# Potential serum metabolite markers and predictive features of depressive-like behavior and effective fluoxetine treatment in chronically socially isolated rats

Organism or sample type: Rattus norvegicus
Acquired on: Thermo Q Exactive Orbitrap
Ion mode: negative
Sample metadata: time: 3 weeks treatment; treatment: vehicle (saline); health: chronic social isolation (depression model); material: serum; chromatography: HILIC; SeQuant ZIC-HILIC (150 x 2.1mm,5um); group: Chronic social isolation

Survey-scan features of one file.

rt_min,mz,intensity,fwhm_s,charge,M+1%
0.37,89.003,1.5e4,39,-,-
0.37,186.915,1.0e4,18,-,-
0.61,86.000,2.3e5,21,-,-
0.61,75.009,7.4e4,14,-,-
0.73,61.990,1.0e4,32,-,-
0.79,89.030,1.5e4,28,-,-
0.85,337.205,4.5e5,14,-,-
0.85,381.231,2.2e5,17,-,-
0.85,477.323,5.3e4,31,-,-
0.85,425.258,5.0e4,17,-,-
0.91,397.225,2.5e5,17,-,-
0.91,110.977,1.8e5,17,-,-
0.96,233.155,4.5e5,21,-,-
0.96,195.103,3.6e5,17,-,-
0.96,355.204,3.0e5,17,-,-
0.96,283.155,2.8e5,10,-,-
0.96,475.307,2.7e5,17,-,-
0.96,293.212,2.2e5,17,-,-
0.96,162.983,2.2e5,17,-,-
0.96,362.242,1.9e5,17,-,-
0.96,183.103,1.9e5,21,-,-
0.96,211.134,1.8e5,21,-,-
0.96,337.239,1.7e5,17,-,-
0.96,79.957,1.6e5,14,-,-
0.96,167.109,1.5e5,14,-,-
0.96,365.234,1.4e5,17,-,-
0.96,151.114,1.3e5,17,-,-
0.96,331.191,1.2e5,10,-,-
0.96,299.259,1.2e5,17,-,-
0.96,213.150,1.2e5,20,-,-
0.96,313.165,1.2e5,10,-,-
0.96,297.243,1.1e5,17,-,-
0.96,161.023,8.4e4,17,-,-
0.96,169.161,7.7e4,17,-,-
0.96,251.129,7.7e4,14,-,-
0.96,207.103,6.5e4,27,-,-
0.96,155.072,6.5e4,21,-,-
0.96,250.145,4.5e4,21,-,-
0.96,177.093,3.6e4,28,-,-
0.96,193.088,3.0e4,41,-,-
